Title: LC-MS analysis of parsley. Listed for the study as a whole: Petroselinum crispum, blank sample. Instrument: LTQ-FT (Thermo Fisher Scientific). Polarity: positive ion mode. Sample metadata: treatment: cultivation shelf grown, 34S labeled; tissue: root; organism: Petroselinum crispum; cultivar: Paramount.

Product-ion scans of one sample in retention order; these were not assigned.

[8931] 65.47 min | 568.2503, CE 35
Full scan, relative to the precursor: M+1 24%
LARGE (above 30% of base peak): m/z 550.315, 493.277, 439.433, 422.209, 421.313
MEDIUM (5-30%): m/z 549.271, 492.294, 465.361, 438.832, 388.336, 369.284, 293.158, 259.189, 184.077

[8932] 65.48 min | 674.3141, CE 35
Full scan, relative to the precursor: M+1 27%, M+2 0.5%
LARGE (above 30% of base peak): m/z 642.397, 641.746, 513.254
MEDIUM (5-30%): m/z 624.388, 599.497, 544.132, 495.296, 494.260
SMALL (below 5%): m/z 567.412, 545.145, 526.578, 511.455, 496.328, 435.362

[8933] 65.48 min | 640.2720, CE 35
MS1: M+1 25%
LARGE (above 30% of base peak): m/z 608.399, 565.461, 511.206, 493.199, 475.365, 461.229
MEDIUM (5-30%): m/z 622.329, 564.824, 479.410, 478.788
SMALL (below 5%): m/z 494.184, 443.339

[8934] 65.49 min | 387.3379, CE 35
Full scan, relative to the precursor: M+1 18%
LARGE (above 30% of base peak): m/z 328.346, 188.051
MEDIUM (5-30%): m/z 286.331, 231.148, 176.127
SMALL (below 5%): m/z 299.353

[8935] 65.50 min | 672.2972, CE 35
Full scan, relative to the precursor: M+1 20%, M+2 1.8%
LARGE (above 30% of base peak): m/z 640.409, 597.445, 543.114, 525.329, 511.184, 493.243
MEDIUM (5-30%): m/z 654.371, 639.800, 622.237, 565.290, 507.359, 433.301, 331.237, 297.066

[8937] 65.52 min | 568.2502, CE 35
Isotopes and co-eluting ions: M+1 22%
LARGE (above 30% of base peak): m/z 550.297, 492.313, 439.188, 422.293
MEDIUM (5-30%): m/z 558.456, 549.576, 523.404, 493.317, 421.314, 403.353, 388.233, 369.119, 293.215, 259.155

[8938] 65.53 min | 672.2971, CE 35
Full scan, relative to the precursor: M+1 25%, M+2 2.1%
LARGE (above 30% of base peak): m/z 640.211, 597.383, 543.300, 525.337, 511.240, 493.190
MEDIUM (5-30%): m/z 654.151, 622.429, 565.365, 507.323, 433.337, 363.226, 331.155, 297.092

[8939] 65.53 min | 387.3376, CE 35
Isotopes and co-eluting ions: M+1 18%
LARGE (above 30% of base peak): m/z 328.304, 188.060
MEDIUM (5-30%): m/z 231.193, 176.076
SMALL (below 5%): m/z 299.228, 286.348, 208.214

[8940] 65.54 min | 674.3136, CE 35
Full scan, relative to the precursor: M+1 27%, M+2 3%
LARGE (above 30% of base peak): m/z 643.351, 642.276, 513.237
MEDIUM (5-30%): m/z 600.447, 599.311, 514.261, 496.287, 495.220
SMALL (below 5%): m/z 657.388, 656.366, 624.330, 567.306

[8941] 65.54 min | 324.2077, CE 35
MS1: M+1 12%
LARGE (above 30% of base peak): m/z 268.148

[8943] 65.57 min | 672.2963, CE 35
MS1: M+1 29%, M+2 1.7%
LARGE (above 30% of base peak): m/z 640.252, 597.395, 543.120, 525.227, 511.195, 493.230
MEDIUM (5-30%): m/z 654.407, 622.287, 565.476, 507.281, 494.196, 433.281, 331.231, 297.101

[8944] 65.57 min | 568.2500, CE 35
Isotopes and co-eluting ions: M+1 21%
LARGE (above 30% of base peak): m/z 550.315, 493.237, 492.245, 421.188
MEDIUM (5-30%): m/z 559.130, 549.490, 523.401, 475.344, 439.357, 422.247, 406.113, 403.353, 388.368, 293.129

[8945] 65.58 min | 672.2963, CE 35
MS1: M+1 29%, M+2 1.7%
LARGE (above 30% of base peak): m/z 641.374, 640.320, 597.328, 543.184, 525.319, 512.274, 511.266, 494.252, 493.257
MEDIUM (5-30%): m/z 654.394, 598.423, 544.148, 526.354, 297.030

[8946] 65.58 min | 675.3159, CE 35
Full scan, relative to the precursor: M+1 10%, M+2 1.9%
LARGE (above 30% of base peak): m/z 643.354, 642.248, 514.337, 513.265
MEDIUM (5-30%): m/z 656.415, 600.517, 599.441, 527.196, 496.335, 495.236
SMALL (below 5%): m/z 657.373, 624.272, 567.329, 545.211

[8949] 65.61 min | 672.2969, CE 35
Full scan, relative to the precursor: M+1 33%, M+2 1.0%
LARGE (above 30% of base peak): m/z 641.390, 640.295, 597.362, 543.199, 525.256, 511.194, 494.239, 493.273
MEDIUM (5-30%): m/z 654.336, 598.420, 526.226, 512.312, 507.323, 297.020

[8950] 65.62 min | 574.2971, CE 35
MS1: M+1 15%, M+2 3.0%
LARGE (above 30% of base peak): m/z 445.277, 427.292, 409.401
MEDIUM (5-30%): m/z 556.453, 499.275
SMALL (below 5%): m/z 428.178

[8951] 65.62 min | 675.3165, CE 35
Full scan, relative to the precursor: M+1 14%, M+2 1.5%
LARGE (above 30% of base peak): m/z 643.286, 642.303, 513.272
MEDIUM (5-30%): m/z 624.297, 599.394, 545.220, 527.351, 514.322, 496.345, 495.311
SMALL (below 5%): m/z 656.320, 600.403, 567.446, 512.657

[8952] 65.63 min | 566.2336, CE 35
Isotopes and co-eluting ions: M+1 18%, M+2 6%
LARGE (above 30% of base peak): m/z 522.449, 491.223, 271.083
MEDIUM (5-30%): m/z 548.437, 547.364, 521.842, 437.397, 434.214, 433.200, 419.305, 386.313, 272.163
SMALL (below 5%): m/z 501.520, 436.739

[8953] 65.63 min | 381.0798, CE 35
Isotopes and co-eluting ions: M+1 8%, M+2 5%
LARGE (above 30% of base peak): m/z 363.330
MEDIUM (5-30%): m/z 371.998, 364.163, 348.407, 336.110, 335.217, 334.181, 330.133, 323.256, 307.247, 269.207, 251.166, 218.832, 200.924

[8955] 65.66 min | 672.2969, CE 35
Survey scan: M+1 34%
LARGE (above 30% of base peak): m/z 640.304, 597.336, 543.190, 525.279, 511.226, 493.253
MEDIUM (5-30%): m/z 654.311, 641.285, 598.441, 526.215, 512.228, 507.260, 494.233, 297.046

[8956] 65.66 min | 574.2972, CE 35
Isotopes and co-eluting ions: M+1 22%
LARGE (above 30% of base peak): m/z 445.295, 427.256, 409.344
MEDIUM (5-30%): m/z 556.312, 499.366, 444.657, 428.292

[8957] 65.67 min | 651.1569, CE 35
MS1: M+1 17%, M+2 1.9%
LARGE (above 30% of base peak): m/z 519.182, 271.129
MEDIUM (5-30%): m/z 565.041
SMALL (below 5%): m/z 433.169

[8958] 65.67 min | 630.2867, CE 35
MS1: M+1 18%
LARGE (above 30% of base peak): m/z 598.144, 566.302
SMALL (below 5%): m/z 612.204

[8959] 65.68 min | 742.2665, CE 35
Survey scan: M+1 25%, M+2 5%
LARGE (above 30% of base peak): m/z 667.332
MEDIUM (5-30%): m/z 724.398, 723.580, 666.587, 649.328, 612.183, 595.407, 591.263
SMALL (below 5%): m/z 706.417, 678.277, 613.343

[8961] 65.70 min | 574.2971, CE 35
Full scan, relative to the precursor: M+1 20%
LARGE (above 30% of base peak): m/z 445.240, 427.290, 409.312
MEDIUM (5-30%): m/z 556.414, 499.483, 498.820
SMALL (below 5%): m/z 428.401

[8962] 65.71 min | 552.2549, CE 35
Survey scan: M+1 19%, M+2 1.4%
LARGE (above 30% of base peak): m/z 405.250
MEDIUM (5-30%): m/z 534.188, 477.344, 423.242, 372.308, 191.017

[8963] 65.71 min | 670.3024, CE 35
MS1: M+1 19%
LARGE (above 30% of base peak): m/z 638.280, 595.341, 541.211, 523.289, 509.233, 491.341
MEDIUM (5-30%): m/z 652.016, 620.449, 563.290, 505.288, 431.203, 331.224, 313.089, 295.058

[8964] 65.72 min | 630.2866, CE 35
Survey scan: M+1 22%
LARGE (above 30% of base peak): m/z 598.111, 566.257

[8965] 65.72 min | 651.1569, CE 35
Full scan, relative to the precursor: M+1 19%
LARGE (above 30% of base peak): m/z 519.151, 271.051
MEDIUM (5-30%): m/z 565.146
SMALL (below 5%): m/z 633.277, 433.179

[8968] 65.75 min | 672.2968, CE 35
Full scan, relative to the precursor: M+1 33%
LARGE (above 30% of base peak): m/z 642.354, 641.238, 526.234, 513.235, 512.171, 495.197, 494.234
MEDIUM (5-30%): m/z 656.245, 599.463, 598.392, 545.222, 544.236, 527.370, 493.295
